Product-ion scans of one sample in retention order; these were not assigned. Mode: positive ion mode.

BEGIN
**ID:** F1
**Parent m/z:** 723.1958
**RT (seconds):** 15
# Ion m/z|Int.
381.081|1000
382.084|140
622.029|117
383.082|72
104.071|63
END

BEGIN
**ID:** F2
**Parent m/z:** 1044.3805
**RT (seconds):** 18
# Ion m/z|Int.
365.107|1000
163.061|869
360.151|712
325.114|604
145.051|383
362.098|234
343.125|195
180.088|164
361.154|123
289.092|119
127.040|119
198.098|106
259.082|99
326.119|90
366.109|80
533.155|74
307.102|59
164.064|47
END

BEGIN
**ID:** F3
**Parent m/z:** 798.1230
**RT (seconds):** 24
# Ion m/z|Int.
160.077|1000
177.103|172
622.029|154
161.080|119
623.033|23
178.107|22
END

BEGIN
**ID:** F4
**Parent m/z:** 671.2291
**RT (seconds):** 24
# Ion m/z|Int.
160.077|1000
177.103|152
161.080|106
END

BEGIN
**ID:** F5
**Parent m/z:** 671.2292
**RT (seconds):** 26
# Ion m/z|Int.
160.077|1000
177.104|147
161.080|104
END

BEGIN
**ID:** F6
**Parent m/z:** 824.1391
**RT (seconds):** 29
# Ion m/z|Int.
186.092|1000
203.119|908
174.092|298
204.122|138
187.096|134
160.077|79
622.028|65
175.095|44
END

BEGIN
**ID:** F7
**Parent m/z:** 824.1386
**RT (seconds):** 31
# Ion m/z|Int.
186.093|1000
203.119|943
174.092|349
204.122|156
187.096|132
160.077|72
622.027|68
175.096|37
END

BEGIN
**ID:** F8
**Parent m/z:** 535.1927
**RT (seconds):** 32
# Ion m/z|Int.
146.061|1000
120.082|401
166.087|346
190.051|298
147.064|98
208.062|79
167.091|37
121.086|34
149.061|28
191.053|28
128.051|26
END

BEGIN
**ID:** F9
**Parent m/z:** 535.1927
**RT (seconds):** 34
# Ion m/z|Int.
146.061|1000
120.082|381
166.087|348
190.050|268
147.065|106
208.062|80
186.092|54
121.086|47
167.091|47
191.053|47
203.119|35
149.063|30
END

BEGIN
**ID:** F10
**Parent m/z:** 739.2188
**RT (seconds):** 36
# Ion m/z|Int.
146.061|1000
190.051|728
208.062|452
147.064|117
191.054|75
209.065|59
END

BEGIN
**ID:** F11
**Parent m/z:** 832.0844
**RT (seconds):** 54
# Ion m/z|Int.
194.038|1000
211.065|304
196.035|287
195.040|138
622.029|81
213.062|76
197.039|64
211.094|55
209.083|50
159.071|49
212.067|34
213.111|27
200.103|24
644.022|24
END

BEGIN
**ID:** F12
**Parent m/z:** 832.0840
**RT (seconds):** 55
# Ion m/z|Int.
194.038|1000
196.035|226
211.065|186
195.041|167
211.095|113
622.029|96
213.060|83
209.080|48
644.008|37
159.069|33
624.032|26
197.041|21
188.070|21
END

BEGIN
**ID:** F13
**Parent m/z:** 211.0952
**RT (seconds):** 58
# Ion m/z|Int.
159.069|1000
194.039|452
196.035|186
130.064|130
160.073|126
109.069|80
131.049|66
149.013|61
121.068|58
158.063|56
151.113|54
END

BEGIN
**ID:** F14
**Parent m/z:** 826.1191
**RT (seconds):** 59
# Ion m/z|Int.
622.028|1000
188.071|384
623.031|177
203.119|134
205.097|124
644.009|32
540.011|30
189.074|28
186.092|23
159.093|21
END

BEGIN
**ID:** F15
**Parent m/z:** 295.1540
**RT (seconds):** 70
# Ion m/z|Int.
164.094|1000
136.079|209
136.063|172
165.054|139
147.045|94
120.081|83
137.101|66
86.098|65
165.093|61
182.081|57
166.092|51
202.092|51
84.044|49
123.044|48
237.113|46
149.011|43
END

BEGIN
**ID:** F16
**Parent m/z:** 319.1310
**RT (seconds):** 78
# Ion m/z|Int.
301.119|1000
229.098|420
257.093|396
160.077|294
253.100|182
302.123|166
239.084|132
144.082|126
283.107|123
319.134|112
254.099|102
271.108|94
213.070|80
187.084|71
258.093|70
137.096|65
169.086|56
116.052|55
END

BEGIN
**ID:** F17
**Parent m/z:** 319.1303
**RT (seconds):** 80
# Ion m/z|Int.
301.118|1000
257.094|532
229.099|361
302.122|245
160.077|174
253.102|132
228.067|73
240.091|72
186.079|71
271.110|62
258.098|61
198.089|51
121.067|48
213.076|48
113.062|46
226.081|45
146.066|44
185.072|44
END

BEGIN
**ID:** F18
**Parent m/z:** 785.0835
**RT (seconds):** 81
# Ion m/z|Int.
277.036|1000
144.082|419
303.014|401
278.039|132
622.029|89
161.107|73
304.017|65
259.025|52
465.067|48
279.044|26
127.043|23
305.019|23
145.085|20
END

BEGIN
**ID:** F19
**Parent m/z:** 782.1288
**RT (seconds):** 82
# Ion m/z|Int.
277.035|1000
144.081|338
303.014|225
161.109|99
145.084|79
278.039|65
465.067|58
622.034|54
153.019|33
304.019|30
259.026|27
END

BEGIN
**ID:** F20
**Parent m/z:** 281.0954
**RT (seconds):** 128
# Ion m/z|Int.
235.088|1000
281.094|339
201.049|163
236.090|141
160.077|101
208.071|98
237.105|82
190.066|70
207.094|59
192.071|52
145.105|43
137.060|41
206.081|40
207.030|40
234.080|39
279.096|39
205.016|34
END

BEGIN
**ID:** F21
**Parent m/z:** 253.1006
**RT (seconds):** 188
# Ion m/z|Int.
253.099|1000
238.073|264
225.104|145
123.083|96
151.078|69
109.099|67
79.056|65
95.085|59
133.066|59
128.064|57
166.128|56
146.060|55
194.156|55
201.005|52
163.112|50
159.066|49
224.071|49
131.084|47
END

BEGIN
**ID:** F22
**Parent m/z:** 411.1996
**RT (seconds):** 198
# Ion m/z|Int.
411.198|1000
225.111|108
409.190|55
249.107|47
END

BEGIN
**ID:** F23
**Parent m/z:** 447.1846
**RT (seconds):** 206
# Ion m/z|Int.
447.185|1000
285.131|644
203.056|140
267.126|111
277.037|99
153.021|90
223.133|69
223.094|69
385.181|61
165.093|57
269.132|50
130.087|47
286.135|47
244.157|46
191.108|42
161.096|42
303.019|39
373.144|39
END

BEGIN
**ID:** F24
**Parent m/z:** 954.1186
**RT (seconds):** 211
# Ion m/z|Int.
277.036|1000
303.014|332
427.031|161
153.018|158
453.008|143
278.040|138
447.056|94
304.018|52
471.023|47
321.024|47
465.068|39
305.029|38
429.043|36
279.040|32
454.015|31
487.047|31
411.036|29
448.058|27
END

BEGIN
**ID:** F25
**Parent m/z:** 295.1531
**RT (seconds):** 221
# Ion m/z|Int.
295.153|1000
109.103|77
146.060|45
237.107|45
163.112|41
188.122|35
95.087|34
END

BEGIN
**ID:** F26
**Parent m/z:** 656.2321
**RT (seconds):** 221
# Ion m/z|Int.
656.232|1000
467.190|343
449.182|126
468.191|79
230.044|77
450.186|35
385.220|30
469.196|25
295.153|22
248.142|20
153.019|20
451.025|15
247.133|15
411.201|14
303.016|13
466.174|13
309.208|12
177.058|11
END

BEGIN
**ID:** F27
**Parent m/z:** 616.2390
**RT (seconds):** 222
# Ion m/z|Int.
153.019|1000
247.135|119
303.052|113
146.061|42
154.024|32
540.008|29
237.039|26
161.097|26
229.124|20
END

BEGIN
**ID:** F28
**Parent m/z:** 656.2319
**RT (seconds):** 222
# Ion m/z|Int.
656.231|1000
467.189|407
449.178|182
230.042|108
459.036|55
303.023|54
177.054|52
295.154|49
468.193|46
339.180|45
450.188|44
153.021|39
251.133|35
313.161|35
433.014|28
197.080|28
146.060|26
337.160|26
END

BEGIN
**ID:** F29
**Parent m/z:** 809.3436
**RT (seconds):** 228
# Ion m/z|Int.
207.103|1000
165.091|785
225.113|665
161.096|499
153.020|398
189.092|204
208.108|117
641.073|113
137.097|98
243.123|87
166.096|87
154.023|84
226.118|83
179.108|78
163.117|66
491.161|58
147.082|58
162.103|50
END

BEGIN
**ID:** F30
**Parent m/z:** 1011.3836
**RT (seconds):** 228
# Ion m/z|Int.
1011.382|1000
769.259|183
538.173|120
993.372|106
1009.380|68
595.198|63
994.380|57
682.224|55
770.264|54
539.178|53
751.252|45
983.385|39
975.356|38
510.175|35
984.385|32
786.283|30
596.206|28
625.203|27
END

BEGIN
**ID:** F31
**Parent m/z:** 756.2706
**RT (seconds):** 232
# Ion m/z|Int.
165.092|1000
207.103|852
161.097|482
189.092|252
146.061|201
225.113|185
387.166|185
137.097|149
208.106|115
166.096|106
369.155|104
190.050|93
153.019|86
162.100|63
179.108|55
388.169|44
163.113|42
190.096|34
END

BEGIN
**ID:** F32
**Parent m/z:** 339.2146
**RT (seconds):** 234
# Ion m/z|Int.
153.020|1000
339.213|730
277.180|296
337.197|104
154.023|96
125.022|81
209.086|63
321.166|62
279.157|60
337.167|54
99.046|53
156.080|53
241.116|52
161.094|47
227.097|46
121.064|45
109.101|43
183.065|43
END

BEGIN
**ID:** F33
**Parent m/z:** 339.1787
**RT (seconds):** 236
# Ion m/z|Int.
339.178|1000
153.019|218
277.176|132
209.079|95
145.030|74
337.194|54
164.110|50
337.161|48
131.085|46
279.162|43
193.083|38
321.162|38
123.084|35
121.066|34
162.054|34
177.058|34
278.189|34
END

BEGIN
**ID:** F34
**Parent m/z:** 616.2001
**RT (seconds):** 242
# Ion m/z|Int.
616.200|1000
427.159|333
230.044|284
409.149|93
428.162|74
165.092|39
231.047|34
161.098|31
365.159|30
146.061|30
323.081|28
341.092|24
207.103|22
410.151|21
512.125|19
425.142|19
556.178|19
189.092|15
END

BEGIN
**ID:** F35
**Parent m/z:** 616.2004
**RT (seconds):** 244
# Ion m/z|Int.
616.200|1000
427.159|319
230.044|272
409.149|81
428.163|67
153.019|47
540.008|39
341.195|38
231.046|25
365.158|25
395.207|24
556.175|20
477.993|19
367.140|18
425.141|18
207.102|16
410.153|15
341.090|15
END

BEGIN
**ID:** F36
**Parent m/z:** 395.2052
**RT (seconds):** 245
# Ion m/z|Int.
395.205|1000
137.061|814
131.050|135
163.078|98
138.063|93
179.071|45
122.038|40
189.092|38
177.092|26
183.083|24
145.066|21
119.051|18
164.082|17
175.076|16
END

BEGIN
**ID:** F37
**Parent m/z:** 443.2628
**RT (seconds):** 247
# Ion m/z|Int.
443.262|1000
441.248|256
327.180|16
213.126|15
423.240|11
253.107|10
209.081|10
123.043|10
184.078|9
237.109|9
223.096|9
247.137|9
269.107|8
196.107|8
277.046|8
267.115|7
219.018|7
235.132|7
END

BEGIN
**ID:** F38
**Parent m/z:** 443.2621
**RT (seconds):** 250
# Ion m/z|Int.
443.262|1000
441.247|663
193.051|70
385.194|58
279.198|22
211.090|18
341.142|18
440.244|16
123.045|16
137.065|15
147.043|14
END

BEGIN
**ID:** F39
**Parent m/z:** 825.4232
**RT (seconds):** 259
# Ion m/z|Int.
481.205|1000
482.209|211
367.210|157
437.216|94
211.170|71
365.195|55
483.214|44
369.226|31
438.220|24
193.158|22
368.215|21
END

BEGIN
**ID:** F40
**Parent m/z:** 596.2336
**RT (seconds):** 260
# Ion m/z|Int.
146.061|1000
181.124|558
209.118|508
163.113|279
190.051|240
227.128|201
191.107|166
367.213|162
333.065|142
230.045|99
121.101|96
407.132|93
210.121|90
153.094|74
277.141|74
369.225|71
147.065|65
135.120|65
END

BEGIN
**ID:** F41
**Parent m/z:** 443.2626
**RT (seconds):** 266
# Ion m/z|Int.
443.262|1000
441.249|135
309.205|22
119.085|13
131.004|12
343.172|12
230.119|12
127.038|11
123.080|10
99.045|9
221.116|8
223.097|8
351.136|8
195.111|7
116.070|7
112.993|7
215.057|7
131.049|6
END

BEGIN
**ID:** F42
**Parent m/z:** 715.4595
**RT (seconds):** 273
# Ion m/z|Int.
369.226|1000
370.230|196
367.210|172
368.215|41
371.232|30
END

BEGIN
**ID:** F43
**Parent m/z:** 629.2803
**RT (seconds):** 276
# Ion m/z|Int.
165.092|1000
161.097|729
207.103|712
189.092|256
137.097|248
179.108|139
162.101|125
166.096|104
147.082|96
387.166|95
369.156|81
208.107|64
163.111|60
225.113|59
369.225|50
133.102|46
107.049|41
385.190|39
END

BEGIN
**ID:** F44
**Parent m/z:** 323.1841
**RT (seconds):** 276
# Ion m/z|Int.
323.183|1000
261.183|122
123.082|57
265.101|45
321.166|45
141.090|37
235.128|32
233.117|32
263.161|32
67.054|31
109.068|30
97.065|30
321.206|29
239.146|28
121.064|28
193.087|28
137.099|27
105.070|27
END

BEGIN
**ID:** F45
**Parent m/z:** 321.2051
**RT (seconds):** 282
# Ion m/z|Int.
321.205|1000
149.098|162
265.105|134
137.097|99
319.157|98
261.152|91
266.148|88
139.008|85
133.103|82
99.045|78
147.121|77
163.109|72
95.083|70
109.101|69
145.100|69
149.013|68
164.989|63
114.995|60
END

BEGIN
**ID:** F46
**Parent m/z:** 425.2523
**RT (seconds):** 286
# Ion m/z|Int.
425.251|1000
423.237|201
193.092|27
237.114|25
223.094|23
97.065|23
123.044|23
333.204|17
349.166|17
363.250|16
137.058|16
105.073|16
423.196|16
131.002|15
239.126|14
391.209|14
125.023|14
119.086|13
END

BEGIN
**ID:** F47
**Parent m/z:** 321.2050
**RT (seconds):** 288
# Ion m/z|Int.
321.205|1000
319.189|527
93.069|326
149.097|237
95.088|233
143.086|221
147.117|221
91.055|208
173.131|203
265.107|194
259.169|192
123.079|183
135.080|183
98.976|178
205.084|176
165.028|173
203.104|173
END

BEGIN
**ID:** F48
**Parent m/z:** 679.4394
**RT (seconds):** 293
# Ion m/z|Int.
351.215|1000
352.219|202
333.205|105
349.200|73
353.223|30
END

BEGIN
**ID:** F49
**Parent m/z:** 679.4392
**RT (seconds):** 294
# Ion m/z|Int.
351.215|1000
352.218|196
349.200|155
353.228|81
333.204|70
350.201|33
END

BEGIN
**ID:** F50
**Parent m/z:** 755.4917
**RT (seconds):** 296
# Ion m/z|Int.
427.268|1000
349.200|308
428.271|245
351.214|133
350.203|61
429.274|34
352.219|28
END

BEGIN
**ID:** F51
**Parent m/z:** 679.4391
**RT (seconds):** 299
# Ion m/z|Int.
351.215|1000
349.200|289
352.219|205
350.203|55
353.224|36
END

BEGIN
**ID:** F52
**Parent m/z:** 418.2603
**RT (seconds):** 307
# Ion m/z|Int.
124.041|1000
418.262|283
93.072|104
125.044|91
257.081|62
123.043|58
109.069|54
139.076|54
97.066|48
111.081|45
263.140|42
151.115|39
157.017|37
69.034|37
95.086|37
139.003|37
188.150|37
END

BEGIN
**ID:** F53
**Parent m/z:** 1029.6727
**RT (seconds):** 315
# Ion m/z|Int.
699.435|1000
387.207|547
700.438|480
369.197|475
375.213|370
697.421|269
371.182|180
367.181|174
373.198|160
701.438|146
388.209|146
385.192|131
698.424|124
370.199|107
376.217|78
372.187|56
368.186|40
703.430|37
END

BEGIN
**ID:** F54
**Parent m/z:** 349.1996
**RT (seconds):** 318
# Ion m/z|Int.
349.199|1000
123.083|82
107.088|81
83.086|59
151.114|52
145.101|48
119.085|46
105.071|42
97.067|42
331.192|39
287.201|38
167.001|35
159.121|34
347.271|34
154.095|33
84.081|33
81.072|32
333.196|31
END

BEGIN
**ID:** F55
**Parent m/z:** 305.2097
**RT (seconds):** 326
# Ion m/z|Int.
305.210|1000
303.194|135
123.080|127
91.055|90
105.070|64
303.143|61
193.077|57
131.085|48
117.070|46
161.137|46
123.118|45
113.059|42
END

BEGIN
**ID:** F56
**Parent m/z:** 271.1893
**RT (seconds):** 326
# Ion m/z|Int.
271.189|1000
137.098|171
111.047|127
105.072|108
93.071|95
101.061|80
121.103|79
107.084|71
211.094|71
109.101|70
91.056|68
135.081|67
139.114|67
119.088|65
147.119|63
149.099|61
177.092|56
153.092|51
END

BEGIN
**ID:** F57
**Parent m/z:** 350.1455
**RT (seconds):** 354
# Ion m/z|Int.
350.143|1000
201.069|706
291.121|665
131.076|638
237.109|557
123.080|529
109.065|453
293.144|412
111.044|398
165.092|367
243.135|353
112.992|348
194.060|348
171.033|344
END

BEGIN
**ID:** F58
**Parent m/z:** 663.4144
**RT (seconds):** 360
# Ion m/z|Int.
351.186|1000
352.189|203
369.196|122
281.144|51
663.413|51
353.190|36
335.220|31
263.132|30
370.200|24
END

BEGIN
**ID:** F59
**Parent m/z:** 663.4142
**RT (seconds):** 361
# Ion m/z|Int.
351.186|1000
352.189|197
369.196|124
281.143|56
663.414|52
335.220|36
353.191|32
263.133|30
370.200|24
END

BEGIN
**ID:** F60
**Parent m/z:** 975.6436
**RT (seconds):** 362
# Ion m/z|Int.
351.186|1000
663.415|980
664.418|431
352.189|206
369.197|126
665.419|91
357.203|76
353.190|31
370.201|22
END

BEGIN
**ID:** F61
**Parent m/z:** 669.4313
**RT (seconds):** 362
# Ion m/z|Int.
357.202|1000
358.206|203
335.221|148
355.178|94
357.155|63
336.222|33
209.081|32
123.043|25
351.187|21
352.190|21
END

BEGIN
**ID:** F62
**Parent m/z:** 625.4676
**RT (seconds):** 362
# Ion m/z|Int.
622.029|1000
623.032|228
540.007|135
277.218|129
477.990|55
558.017|43
393.972|33
295.227|27
475.994|27
455.988|26
335.221|25
541.011|24
278.221|23
259.208|23
413.978|20
END

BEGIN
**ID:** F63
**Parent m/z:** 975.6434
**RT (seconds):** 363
# Ion m/z|Int.
351.186|1000
663.414|997
664.417|382
352.188|193
369.196|130
357.203|99
665.419|92
370.200|30
353.190|29
666.422|21
END

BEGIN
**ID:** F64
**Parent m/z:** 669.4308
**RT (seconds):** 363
# Ion m/z|Int.
357.202|1000
358.206|190
335.220|165
355.178|108
357.156|71
209.080|50
336.227|39
353.192|32
351.185|26
137.058|25
356.182|21
359.208|20
END

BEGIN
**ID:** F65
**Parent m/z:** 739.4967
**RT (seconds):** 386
# Ion m/z|Int.
739.496|1000
737.476|36
123.042|22
209.079|19
137.057|15
378.231|14
99.048|12
255.123|12
151.074|11
123.084|10
323.149|10
181.083|10
193.123|9
309.171|9
269.139|9
425.218|9
353.229|8
387.200|8
END

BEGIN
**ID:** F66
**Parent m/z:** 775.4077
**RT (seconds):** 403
# Ion m/z|Int.
685.413|1000
703.424|396
686.416|370
775.405|169
704.428|155
731.417|114
687.417|90
523.360|63
732.422|46
203.054|38
705.429|30
505.354|27
322.320|24
541.374|24
END

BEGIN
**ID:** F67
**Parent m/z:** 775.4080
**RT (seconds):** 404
# Ion m/z|Int.
685.413|1000
686.417|430
703.423|386
704.425|179
775.410|149
687.421|127
731.419|116
523.360|76
732.423|65
705.429|41
203.054|35
137.060|29
541.373|27
321.317|23
322.318|22
391.248|20
END

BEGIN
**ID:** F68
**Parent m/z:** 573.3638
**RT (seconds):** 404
# Ion m/z|Int.
313.275|1000
314.278|180
155.010|120
321.317|102
145.051|64
97.030|63
239.237|50
98.985|40
335.075|29
261.036|29
109.102|28
315.284|28
95.086|26
109.030|24
322.319|23
393.244|22
303.308|21
317.069|21
END

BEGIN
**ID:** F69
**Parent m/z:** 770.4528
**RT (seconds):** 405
# Ion m/z|Int.
685.416|1000
321.318|730
145.050|592
703.422|587
483.371|367
322.319|301
465.354|256
339.322|245
429.338|195
731.418|187
391.245|167
123.043|166
447.351|139
97.029|135
411.330|133
523.368|129
303.308|125
123.081|112
END

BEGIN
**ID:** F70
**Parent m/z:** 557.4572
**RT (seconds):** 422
# Ion m/z|Int.
557.457|1000
119.088|129
521.438|125
161.132|123
175.150|116
123.044|110
187.150|87
109.101|83
173.136|81
231.211|79
133.102|73
265.219|73
317.248|72
131.086|71
123.081|70
331.265|70
554.298|70
197.080|66
END

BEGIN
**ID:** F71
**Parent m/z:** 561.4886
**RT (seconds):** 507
# Ion m/z|Int.
263.239|1000
245.227|917
561.488|830
161.133|504
147.118|457
97.102|451
95.087|434
109.102|434
175.150|391
111.118|363
149.134|360
163.149|350
179.144|314
133.102|306
121.102|302
123.118|302
543.478|294
165.129|291
END

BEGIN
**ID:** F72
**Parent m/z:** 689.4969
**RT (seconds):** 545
# Ion m/z|Int.
689.497|1000
687.477|142
181.085|71
197.077|60
123.041|49
255.119|46
353.163|46
329.160|45
385.185|45
295.157|40
209.079|39
311.149|39
137.059|37
183.062|36
251.128|35
409.261|35
179.069|35
223.098|33
END

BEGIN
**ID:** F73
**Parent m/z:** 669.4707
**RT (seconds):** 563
# Ion m/z|Int.
669.472|1000
335.222|156
391.249|65
123.042|59
237.113|49
209.081|33
336.223|31
193.085|27
179.068|27
195.100|26
335.260|26
223.097|24
323.150|24
253.107|23
392.248|21
197.083|21
255.120|20
181.086|20
END

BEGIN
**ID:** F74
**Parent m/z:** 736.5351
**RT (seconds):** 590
# Ion m/z|Int.
736.535|1000
123.044|40
237.111|36
197.080|32
184.077|27
181.084|23
193.085|22
209.081|21
137.056|19
295.155|18
211.096|18
323.148|17
195.102|16
223.097|16
271.114|15
393.193|15
381.193|15
341.157|14
END

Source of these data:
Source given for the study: food metagenome
Instrument: maXis
Preparation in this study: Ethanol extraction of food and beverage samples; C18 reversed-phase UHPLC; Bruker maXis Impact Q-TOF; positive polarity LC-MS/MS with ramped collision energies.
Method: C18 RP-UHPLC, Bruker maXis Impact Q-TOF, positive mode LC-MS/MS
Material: food and beverage
Extract: ethanol
Title: Global Foodomics dataset 3500
